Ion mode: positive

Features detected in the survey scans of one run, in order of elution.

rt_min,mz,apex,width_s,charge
18.18,172.962,6.1e0,5,-
18.19,318.795,3.1e1,5,-
18.19,218.867,1.8e1,6,-
18.19,288.893,1.8e1,5,-
18.19,364.790,1.4e1,8,-
18.19,127.459,8.1e0,5,-
18.19,464.705,7.1e0,7,-
18.20,111.017,4.4e1,4,-
18.20,235.875,1.4e1,6,-
18.21,478.725,9.1e0,5,-
18.21,153.004,6.1e0,5,-
18.21,100.006,5.6e0,6,-
18.21,115.970,5.0e1,5,-
18.21,117.934,2.2e1,6,-
18.22,186.419,6.1e0,5,-
18.23,276.899,2.3e1,4,-
18.23,158.000,1.9e1,7,-
18.23,300.892,1.0e1,6,-
18.23,130.010,6.1e0,7,-
18.24,149.950,1.4e1,5,-
18.25,100.928,8.5e0,5,-
18.26,143.961,4.8e1,48,-
18.27,112.959,3.1e1,13,-
18.27,102.015,1.1e1,8,-
18.27,101.966,7.1e0,5,-
18.27,264.877,1.5e1,4,-
18.27,147.967,1.3e1,6,-
18.28,111.019,2.5e1,9,-
18.28,218.868,1.1e1,4,-
18.30,146.940,1.6e1,7,-
18.30,130.007,8.1e0,3,-
18.31,100.507,1.4e1,9,-
18.31,108.962,7.1e0,4,-
18.32,217.861,1.5e1,6,-
18.32,159.968,5.0e1,5,-
18.32,263.866,4.1e1,8,-
18.32,118.943,2.7e1,3,-
18.33,304.887,2.0e1,6,-
18.33,140.957,1.9e1,4,-
18.34,107.953,1.2e1,5,-
18.34,195.916,6.0e0,4,-
18.37,145.933,4.1e1,7,-
18.37,135.942,1.8e1,4,-
18.38,118.945,3.0e1,4,-
18.38,291.859,9.1e0,5,-
18.39,107.950,1.6e1,11,-
18.39,144.999,7.1e0,4,-
18.40,241.887,1.9e1,8,-
18.40,126.960,1.7e1,3,-
18.40,102.014,9.1e0,15,-
18.40,112.020,8.1e0,2,-
18.43,131.927,8.1e0,3,-
18.43,262.859,1.7e1,9,-
18.43,406.803,7.1e0,4,-
18.43,195.908,6.1e0,5,-
18.44,142.961,4.4e1,7,-
18.44,111.022,1.8e1,4,-
18.44,156.969,1.5e1,4,-
18.44,453.785,1.3e1,5,-
18.44,137.963,1.1e1,7,-
18.45,408.796,2.7e1,10,-
18.45,236.949,6.1e0,5,-
18.46,262.859,1.7e1,9,-
18.46,276.899,1.0e1,8,-
18.47,139.964,4.7e1,15,-
18.47,111.969,2.5e1,4,-
18.47,100.934,1.7e1,10,-
18.47,112.961,1.6e1,4,-
18.50,287.889,2.7e1,4,-
18.50,100.509,6.1e0,5,-
18.51,186.960,4.9e1,10,-
18.53,139.027,1.2e1,6,-
18.54,182.982,4.0e1,3,-
18.54,111.020,1.1e1,4,-
18.54,131.975,8.4e0,4,-
18.55,363.785,1.4e1,5,-
18.55,480.732,6.1e0,4,-
18.55,144.979,6.1e0,5,-
18.56,248.871,6.1e0,3,-
18.57,263.871,2.8e1,5,-
18.57,107.954,1.5e1,10,-
18.57,115.971,1.4e1,3,-
18.57,208.943,7.1e0,4,-
18.58,159.970,3.0e1,9,-
18.58,137.959,7.1e0,4,-
18.58,100.970,6.1e0,5,-
18.59,453.770,1.4e1,4,-
18.60,135.948,3.1e1,17,-
18.60,100.931,2.6e1,7,1
18.60,512.811,8.1e0,5,-
18.60,102.009,7.1e0,8,-
18.62,363.789,1.3e1,4,-
18.63,163.944,1.4e1,7,-
18.64,146.938,2.7e1,9,-
18.64,112.957,1.6e1,10,-
18.64,139.024,6.1e0,7,-
18.65,115.974,1.4e1,6,-
18.65,338.841,1.0e1,3,-
18.67,100.936,2.5e1,5,-
18.67,281.055,8.1e0,4,-
18.69,140.957,1.4e1,5,-
18.71,139.965,3.6e1,11,-
18.71,112.957,1.3e1,3,-
18.71,154.964,9.9e0,5,-
18.71,100.934,2.4e1,8,-
18.73,106.989,6.1e0,3,-
18.74,217.866,1.1e1,4,-
18.74,156.965,1.1e1,4,-
18.74,130.005,6.1e0,9,-
18.76,102.020,6.1e0,3,-
18.76,241.886,1.2e1,5,-
18.76,184.986,1.0e1,5,-
18.76,111.970,1.0e1,5,-
18.77,139.026,8.1e0,9,-
18.78,159.967,1.7e1,4,-
18.79,193.931,6.1e0,4,-
18.80,135.945,3.3e1,12,-
18.80,140.999,9.1e0,2,-
18.82,112.959,9.1e0,7,-
18.83,111.973,1.0e1,5,-
18.83,276.903,9.1e0,3,-
18.84,158.006,8.0e0,6,-
18.85,235.872,1.2e1,7,-
18.87,114.970,1.3e1,5,-
18.88,145.936,4.9e1,5,-
18.88,139.968,3.2e1,7,-
18.90,163.945,1.4e1,5,-
18.91,263.865,2.1e1,4,-
18.96,115.963,8.7e0,4,-
18.96,111.976,6.1e0,4,-
18.97,146.938,3.4e1,16,-
18.97,186.956,2.9e1,6,-
18.98,117.937,5.0e1,54,-
18.98,107.952,2.6e1,17,-
18.98,138.970,5.8e0,4,-
18.98,291.844,5.5e0,5,-
18.99,453.782,1.2e1,5,-
18.99,159.965,1.0e1,6,-
19.04,158.000,7.1e0,6,-
19.08,145.932,5.0e1,10,-
19.08,246.860,1.7e1,4,-
19.08,116.951,9.1e0,3,-
19.08,111.023,7.1e0,2,-
19.09,156.972,9.1e0,4,-
19.09,130.966,3.5e1,23,-
19.10,142.963,2.7e1,16,-
19.10,137.963,8.5e0,3,-
19.11,114.969,1.3e1,6,-
19.11,130.006,8.1e0,5,-
19.11,303.898,6.1e0,4,-
19.15,107.953,2.7e1,9,-
19.15,163.939,2.1e1,8,-
19.15,112.958,1.2e1,7,-
19.16,116.948,9.1e0,2,-
19.17,139.965,2.4e1,10,-
19.18,155.003,6.9e0,5,-
19.19,135.948,3.9e1,7,-
19.24,281.052,8.1e0,3,-
19.25,139.023,8.1e0,3,-
19.25,147.945,7.1e0,4,-
19.26,107.951,2.5e1,9,-
19.26,114.984,8.1e0,5,-
19.27,408.789,1.3e1,4,-
19.28,154.967,8.3e0,6,-
19.28,179.071,7.1e0,3,-
19.28,151.950,6.1e0,7,-
19.29,186.957,2.6e1,7,-
19.31,243.871,6.1e0,3,-
19.33,146.935,2.0e1,4,-
19.34,157.999,7.1e0,6,-
19.36,263.862,1.3e1,8,-
19.36,182.961,9.1e0,9,-
19.36,112.960,8.1e0,3,-
19.37,159.963,1.0e1,6,-
19.38,241.886,1.1e1,4,-
19.38,130.003,6.1e0,4,-
19.38,119.947,6.1e0,5,-
19.46,102.014,7.1e0,6,-
